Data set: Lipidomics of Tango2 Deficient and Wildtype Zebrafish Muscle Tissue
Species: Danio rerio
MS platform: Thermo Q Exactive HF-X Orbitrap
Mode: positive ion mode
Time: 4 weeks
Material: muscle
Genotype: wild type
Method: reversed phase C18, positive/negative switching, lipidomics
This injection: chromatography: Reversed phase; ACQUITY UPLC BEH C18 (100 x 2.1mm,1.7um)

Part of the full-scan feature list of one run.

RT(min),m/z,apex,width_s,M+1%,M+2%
13.85,637.5187,5.7e6,9,-,-
13.85,1455.9878,4.9e6,7,-,-
13.88,899.7110,7.0e7,13,55,-
13.90,859.7163,6.8e7,8,52,20
13.90,218.8223,2.4e7,25,-,-
13.90,915.6859,1.7e7,13,61,43
13.90,781.6341,9.7e6,15,-,-
13.92,261.2214,2.2e7,17,-,-
13.92,1745.4627,1.5e7,9,112,-
13.92,317.2476,1.3e7,12,-,-
13.92,1771.4748,1.2e7,9,114,84
13.92,767.6200,8.4e6,11,-,-
13.92,795.6468,8.1e6,23,-,-
13.92,950.7324,5.3e6,23,-,-
13.94,927.7437,9.0e7,13,63,26
13.94,833.7017,2.8e7,13,79,18
13.94,521.4365,8.4e6,15,-,-
13.94,807.6507,8.4e6,8,-,-
13.94,1719.4432,7.9e6,12,149,101
13.96,645.4883,5.7e7,8,48,-
13.96,218.8182,2.0e7,12,-,-
13.99,956.7717,8.0e7,11,67,-
13.99,649.5193,6.4e7,12,54,-
13.99,951.7425,2.8e7,7,75,-
13.99,892.7956,2.6e7,8,42,-
13.99,977.7590,2.0e7,8,74,-
13.99,695.5053,1.4e7,7,58,-
13.99,1734.4625,8.5e6,11,-,-
13.99,259.2059,5.6e6,12,-,-
14.01,531.4409,1.9e7,11,35,-
14.01,925.7702,1.6e7,8,-,-
14.01,509.4571,1.4e7,12,-,-
14.01,311.2370,6.9e6,11,-,-
14.01,610.4917,6.1e6,12,-,-
14.01,241.1952,6.0e6,8,-,-
14.01,939.7425,5.8e6,8,-,-
14.03,622.4916,6.5e7,13,-,-
14.03,928.7740,4.0e7,4,-,-
14.03,953.7594,2.8e7,13,-,-
14.03,787.6786,8.0e6,12,-,-
14.03,1760.4720,8.0e6,9,-,-
14.03,899.7568,7.4e6,5,-,-
14.03,1798.4933,6.1e6,12,-,-
14.03,517.4259,5.3e6,7,-,-
14.05,559.4725,9.3e7,13,41,-
14.05,671.5043,1.2e7,8,52,-
14.05,675.5354,6.7e6,15,-,-
14.05,774.6000,6.3e6,5,-,-
14.07,583.4724,7.0e7,9,41,-
14.07,766.6926,4.3e7,7,54,-
14.07,915.7438,3.6e7,8,-,-
14.07,806.5715,2.9e7,13,58,27
14.07,887.7097,2.5e7,11,86,-
14.07,758.5703,1.2e7,12,49,-
14.07,782.5703,1.1e7,8,-,-
14.07,734.5690,9.4e6,12,-,-
14.07,912.7671,9.3e6,9,52,-
14.07,860.7535,9.1e6,12,-,-
14.07,938.7813,8.4e6,8,-,-
14.07,848.7219,8.3e6,5,-,-
14.07,821.7013,8.0e6,8,-,-
14.07,756.5552,8.0e6,24,-,-
14.07,966.7572,5.0e6,7,-,-
14.10,557.4569,9.2e7,8,33,-
14.10,593.4571,5.4e7,7,41,-
14.10,813.6982,4.6e7,13,57,-
14.10,1022.8178,4.2e7,9,87,40
14.10,1451.9948,2.9e7,12,78,47
14.10,637.5192,2.2e7,9,56,-
14.10,861.6935,2.0e7,8,54,-
14.10,493.4258,1.3e7,7,-,-
14.10,786.6021,1.0e7,28,-,-
14.10,919.8137,9.7e6,5,-,-
14.10,788.6159,9.6e6,11,-,-
14.10,780.5544,8.9e6,15,-,-
14.10,835.6787,7.6e6,8,-,-
14.10,677.5498,7.6e6,13,-,-
14.10,834.5985,7.4e6,11,-,-
14.10,612.5072,7.2e6,11,-,-
14.10,832.5843,6.8e6,12,-,-
14.10,1055.2977,4.7e6,11,-,-
14.10,565.5131,4.6e6,5,-,-
14.12,521.4571,6.9e7,8,40,-
14.12,891.7432,5.1e7,13,-,-
14.12,519.4412,5.0e7,7,39,-
14.12,613.5191,4.3e7,11,45,-
14.12,604.5389,4.2e7,8,-,-
14.12,495.4413,3.7e7,7,38,-
14.12,925.7249,2.8e7,12,-,-
14.12,950.7818,1.5e7,20,-,-
14.12,1469.0216,1.2e7,8,89,-
14.12,609.4882,1.2e7,15,-,-
14.12,980.7782,8.8e6,20,-,-
14.12,1473.9799,8.2e6,9,59,-
14.12,784.5845,8.1e6,13,-,-
14.12,941.7018,7.0e6,8,-,-
14.12,607.4733,5.5e6,9,-,-
14.14,589.5165,4.2e7,12,44,-
14.14,924.7764,2.6e7,15,-,-
14.14,999.8184,2.0e7,8,-,-
14.14,954.7606,1.4e7,13,-,-
14.14,552.5065,1.1e7,8,-,-
14.14,1008.8034,9.2e6,9,-,-
14.14,1748.4749,7.5e6,8,-,-
14.14,941.7587,7.1e6,15,-,-
14.16,958.7870,7.2e7,9,70,-
14.16,955.7717,1.9e7,13,-,-
14.16,891.6858,1.6e7,16,-,-
14.16,1478.0103,1.1e7,12,67,-
14.16,337.2739,1.1e7,43,-,-
14.16,823.6790,8.1e6,15,-,-
14.16,904.6947,5.4e6,9,-,-
14.16,311.2581,4.6e6,20,-,-
14.19,875.7113,4.7e7,15,60,-
14.19,849.6942,3.4e7,9,64,-
14.19,835.7157,3.1e7,11,-,-
14.19,809.7025,2.1e7,7,54,-
14.19,781.7107,1.2e7,5,-,-
14.19,673.5184,8.4e6,20,-,-
14.19,1048.8338,7.9e6,5,-,-
14.19,875.7630,7.4e6,15,-,-
14.21,523.4729,8.3e7,12,30,-
14.21,801.6980,5.3e7,11,52,18
14.21,1723.4719,1.7e7,12,95,86
14.21,1697.4626,1.2e7,9,128,94
14.21,1672.4504,1.1e7,5,-,-
14.21,824.6842,8.4e6,15,-,-
14.23,901.7260,4.5e7,20,68,-
14.23,861.7313,3.6e7,7,58,-
14.23,901.7800,8.4e6,16,-,-
14.23,263.2371,7.0e6,13,-,-
14.23,783.6511,5.7e6,7,-,-
14.25,836.7205,2.1e7,11,-,-
14.25,1749.4944,1.7e7,8,139,74
14.25,262.2249,9.2e6,12,-,-
14.25,1775.5080,9.2e6,16,-,-
14.25,769.6363,5.3e6,13,-,-
14.27,929.7589,8.6e7,12,64,-
14.27,951.7430,9.6e6,13,-,-
14.27,892.6907,6.8e6,16,-,-
14.27,1216.3867,6.5e6,5,-,-
14.30,647.5038,7.8e7,8,52,-
14.30,780.7079,1.9e7,13,-,-
14.30,918.7053,7.8e6,15,-,-
14.30,523.4519,5.9e6,11,-,-
14.32,807.5743,1.2e7,18,-,-
14.32,784.5841,8.5e6,13,-,-
14.32,782.5706,7.1e6,12,-,-
14.32,383.1481,5.3e6,33,-,-
14.34,815.7129,5.8e7,11,67,-
14.34,509.4573,1.4e7,16,-,-
14.34,1776.5127,1.1e7,13,74,-
14.34,1711.4778,1.1e7,12,157,-
14.34,798.7070,5.9e6,8,-,-
14.36,1022.8181,3.7e7,8,70,-
14.36,533.4570,1.9e7,12,54,-
14.36,953.8025,1.5e7,11,-,-
14.36,917.6988,1.4e7,13,-,-
14.36,609.4884,1.3e7,12,49,-
14.36,927.7873,8.6e6,15,-,-
14.36,1763.5066,7.2e6,12,148,68
14.36,543.4409,6.4e6,16,-,-
14.36,952.7467,5.1e6,13,-,-
14.39,1737.4942,1.5e7,5,93,51
14.39,645.4886,1.4e7,8,47,-
14.39,823.7181,1.3e7,11,76,-
14.39,554.5663,1.2e7,5,-,-
14.39,1700.4796,8.8e6,11,-,-
14.39,1010.8184,8.5e6,12,-,-
14.39,507.4413,7.4e6,20,-,-
14.39,241.1952,6.4e6,7,-,-
14.41,560.4760,8.8e7,12,-,-
14.41,561.4885,8.7e7,15,40,-
14.41,651.5349,4.9e7,9,47,-
14.41,957.7915,2.6e7,9,-,-
14.41,863.7094,2.4e7,11,66,-
14.41,985.8064,1.5e7,15,-,-
14.41,849.7332,1.2e7,8,50,-
14.41,979.7761,1.0e7,9,-,-
14.41,259.2057,9.3e6,8,-,-
14.41,1726.4948,9.3e6,9,-,-
14.41,1674.4634,8.2e6,8,-,-
14.43,931.7743,6.6e7,11,-,-
14.43,917.7594,3.6e7,9,-,-
14.43,613.5195,3.3e7,11,52,-
14.43,637.5201,1.5e7,11,47,-
14.43,1454.0121,1.4e7,12,105,-
14.43,677.5503,1.2e7,11,48,-
14.43,837.6925,1.1e7,9,58,-
14.43,679.5657,1.1e7,8,-,-
14.43,1480.0242,8.1e6,8,-,-
14.43,635.5044,7.9e6,8,-,-
14.43,943.7694,7.2e6,11,-,-
14.43,1687.4731,6.8e6,11,-,-
14.43,915.7407,6.4e6,8,-,-
14.45,960.8029,7.2e7,8,74,-
14.45,1024.8334,6.2e7,8,77,28
14.45,615.5349,3.5e7,11,53,-
14.45,611.5039,2.7e7,9,36,-
14.45,653.5500,1.6e7,12,48,-
14.45,675.5348,1.5e7,7,35,-
14.45,981.7904,1.0e7,8,41,-
14.47,893.7598,6.3e7,8,-,-
14.47,591.5343,5.2e7,8,44,-
14.47,889.7257,3.0e7,9,66,-
14.47,218.8239,2.4e7,9,-,-
14.47,926.7907,2.0e7,16,-,-
14.47,986.8151,1.6e7,13,47,-
14.47,1291.4069,1.5e7,5,111,-
14.47,940.7971,1.1e7,5,-,-
14.47,1290.4066,1.0e7,5,-,-
14.47,803.7136,8.6e6,5,-,-
14.47,1471.0382,7.1e6,8,-,-
14.47,314.2770,5.2e6,15,-,-
14.50,768.7084,4.5e7,7,53,-
14.50,495.4412,4.3e7,5,46,-
14.50,565.5196,2.7e7,5,46,-
14.50,825.6944,1.1e7,7,65,-
14.50,1713.4873,8.4e6,12,-,-
14.50,340.2930,7.2e6,33,-,-
14.50,983.8076,7.1e6,8,-,-
14.50,1752.5069,6.8e6,12,-,-
14.52,851.7103,3.2e7,8,66,-
14.52,1701.4946,2.1e7,12,-,-
14.52,1675.4781,1.2e7,11,132,-
14.54,263.2370,8.5e6,8,-,-
14.56,903.7424,3.7e7,20,-,-
14.58,863.7478,3.7e7,8,75,26
14.58,1753.5261,3.4e7,8,120,82
14.58,1779.5421,1.5e7,7,138,86
14.58,894.7059,8.3e6,13,-,-
14.61,837.7310,4.2e7,9,69,25
14.61,1727.5101,3.3e7,7,117,74
14.61,261.2214,2.3e7,9,-,-
14.61,1702.4971,1.8e7,12,77,-
14.61,525.4666,6.2e6,11,-,-
14.63,649.5196,7.6e7,9,45,-
14.63,893.7003,8.3e6,12,-,-
14.65,218.8223,2.8e7,25,-,-
14.65,811.7168,2.1e7,7,-,-
14.65,929.8036,7.6e6,12,-,-
14.65,265.2528,4.9e6,17,-,-
14.67,623.5040,9.3e7,11,-,-
14.67,1690.4978,1.3e7,8,-,-
14.67,1689.4957,7.7e6,12,-,-
14.67,243.2109,7.1e6,16,-,-
14.69,998.8195,2.6e7,8,-,-
14.69,647.5037,2.0e7,8,54,-
14.69,509.4570,2.0e7,9,-,-
14.69,957.7915,1.4e7,11,-,-
14.69,1741.5211,1.1e7,7,101,-
14.69,903.7898,8.6e6,19,-,-
14.69,807.5747,4.8e6,7,-,-
14.72,782.7236,2.8e7,8,61,-
14.72,851.7497,1.4e7,7,60,-
14.72,1704.5107,1.4e7,11,-,-
14.72,1715.5094,1.2e7,9,110,-
14.72,916.7977,1.2e7,8,-,-
14.72,714.6193,8.3e6,5,-,-
14.72,621.4885,5.2e6,9,-,-
14.72,1056.2963,5.1e6,8,-,-
14.74,933.7898,7.1e7,11,66,-
14.74,1000.8334,5.9e7,9,68,-
14.74,919.7748,5.0e7,9,-,-
14.74,559.4724,4.8e7,9,40,-
14.74,369.3520,4.3e7,8,27,-
14.74,637.5194,4.2e7,9,39,-
14.74,865.7259,4.0e7,8,55,-
14.74,595.4720,2.1e7,9,-,-
14.74,825.7314,1.9e7,9,46,-
14.74,959.8053,1.9e7,15,-,-
14.74,655.5665,1.9e7,11,54,-
14.74,928.7995,1.7e7,13,-,-
14.74,1730.5257,1.6e7,11,-,-
14.74,677.5502,1.6e7,13,49,-
14.74,679.5655,8.6e6,9,-,-
14.74,817.7287,8.5e6,8,-,-
14.74,327.2895,8.2e6,9,-,-
14.74,916.7438,6.1e6,8,-,-
14.74,890.7262,5.0e6,7,-,-
14.76,651.5350,6.9e7,11,51,-
14.76,893.7578,4.7e7,9,-,-
14.76,1050.8495,1.7e7,5,71,-
14.76,839.7096,8.8e6,8,62,-
14.76,1130.3186,7.8e6,7,-,-
14.76,983.8768,7.0e6,12,-,-
14.76,970.7873,4.9e6,8,-,-
14.78,613.5195,8.4e7,11,46,-
14.78,895.7735,7.4e7,9,-,-
14.78,535.4725,7.3e7,13,36,-
14.78,617.5508,5.4e7,11,46,15
14.78,891.7413,3.4e7,11,88,-
14.78,929.7563,1.3e7,15,86,-
14.78,942.8142,1.0e7,8,86,-
14.78,907.7198,9.6e6,8,-,-
14.78,917.7564,9.5e6,7,-,-
14.78,533.4569,6.1e6,7,-,-
14.78,341.3053,6.0e6,9,-,-
14.81,962.8179,8.1e7,9,74,-
14.81,585.4883,5.3e7,8,33,-
14.81,615.5348,3.8e7,12,48,-
14.81,1026.8501,3.7e7,9,52,30
14.81,1743.5329,1.2e7,13,111,-
14.81,1756.5406,1.1e7,13,-,-
14.81,945.7859,8.5e6,11,-,-
14.81,941.7574,7.0e6,8,-,-
14.81,681.5801,7.0e6,7,-,-
14.81,1666.4968,5.5e6,8,-,-
14.83,313.2738,1.7e7,69,-,-
14.83,988.8332,1.3e7,13,83,-
14.83,1717.5199,1.3e7,13,127,-
14.83,1691.5071,1.1e7,13,116,-
14.83,1012.8338,8.3e6,12,-,-
14.83,985.8210,6.4e6,7,-,-
14.83,641.5507,6.4e6,9,-,-
14.85,570.5478,4.9e7,7,-,-
14.85,831.7435,4.1e7,11,-,-
14.85,853.7265,3.9e7,13,60,-
14.85,639.5346,1.1e7,21,-,-
14.85,340.2928,6.1e6,11,-,-
14.87,1679.5081,2.9e7,9,122,75
14.87,1653.4914,2.0e7,7,95,41
14.87,827.7103,1.5e7,9,-,-
14.87,1627.4748,9.1e6,5,-,-
14.90,1757.5574,2.5e7,11,129,83
14.90,263.2371,1.0e7,12,-,-
14.90,805.7282,8.6e6,7,-,-
14.90,879.7934,5.9e6,13,-,-
14.92,1731.5391,4.4e7,9,100,66
14.92,1705.5230,3.7e7,9,117,80
14.92,839.7493,2.9e7,8,54,-
14.92,895.7162,1.4e7,15,56,-
14.94,813.7339,9.3e6,9,-,-
14.94,869.7001,8.8e6,9,-,-
14.96,866.7655,2.1e7,7,-,-
14.96,1783.5696,1.4e7,12,117,75
14.96,921.7307,1.2e7,15,60,-
14.96,957.8325,7.5e6,11,-,-
14.98,906.7600,2.9e7,17,-,-
14.98,1668.5131,8.9e6,9,-,-
15.01,261.2214,1.3e7,9,-,-
15.01,678.5542,8.1e6,11,-,-
15.01,317.2477,6.5e6,12,-,-
15.03,933.7908,7.8e7,7,63,-
15.03,651.5351,7.8e7,11,51,-
15.03,908.7777,4.9e7,7,-,-
15.03,649.5193,4.2e7,7,41,-
15.03,655.5656,1.9e7,16,-,-
15.03,1719.5374,1.6e7,15,142,-
15.03,1693.5246,1.5e7,11,132,-
15.03,985.8217,9.1e6,5,79,-
15.03,1771.5704,8.7e6,11,106,-
15.03,956.7764,8.0e6,7,-,-
15.03,955.7723,7.8e6,5,-,-
15.03,813.7650,7.2e6,9,-,-
15.05,1002.8497,8.6e7,12,72,-
15.05,623.5038,4.7e7,8,46,-
15.05,1745.5559,1.5e7,15,147,-
15.05,1669.5192,5.4e6,12,-,-
15.07,909.7903,9.5e7,19,-,-
15.07,845.7600,3.1e7,12,-,-
15.07,535.4727,2.7e7,12,-,-
15.07,680.5696,1.4e7,11,57,-
15.07,883.7185,1.2e7,8,-,-
15.07,683.5977,1.1e7,9,54,-
15.07,970.8441,9.4e6,8,-,-
15.07,819.7419,8.0e6,11,-,-
15.07,918.7562,5.8e6,11,-,-
15.07,564.5339,5.2e6,9,-,-
15.07,1014.8499,4.6e6,11,-,-
15.09,930.8147,3.1e7,7,28,-
15.09,1028.8645,2.9e7,11,74,-
15.09,961.8225,2.4e7,12,-,-
15.09,1708.5439,2.2e7,11,-,-
15.09,841.7266,1.9e7,9,72,44
15.09,679.5659,1.7e7,12,-,-
15.09,1682.5259,1.7e7,11,-,-
15.09,1656.5102,8.6e6,7,75,-
15.09,509.4569,7.8e6,9,-,-
15.09,853.7672,7.1e6,5,-,-
15.12,935.8062,7.8e7,11,-,-
15.12,561.4884,6.0e7,12,40,-
15.12,657.5821,5.7e7,8,43,-
15.12,894.7577,5.1e7,11,-,-
15.12,893.7574,4.9e7,11,-,-
15.12,867.7413,4.5e7,11,81,-
15.12,595.4722,2.5e7,8,50,-
15.12,1734.5577,1.6e7,12,-,-
15.12,944.8307,1.4e7,8,61,-
15.12,1760.5706,1.3e7,19,-,-
15.12,909.7328,1.2e7,5,-,-
15.12,1078.8815,8.1e6,5,-,-
15.12,866.7255,6.3e6,7,-,-
15.12,1130.3152,4.4e6,11,-,-
15.12,809.7414,4.3e6,11,-,-
15.14,617.5509,8.1e7,11,40,-
15.14,1004.8620,5.8e7,12,72,-
15.14,653.5504,4.3e7,12,57,-
15.14,921.7882,3.0e7,9,-,-
15.14,369.3520,2.0e7,7,34,-
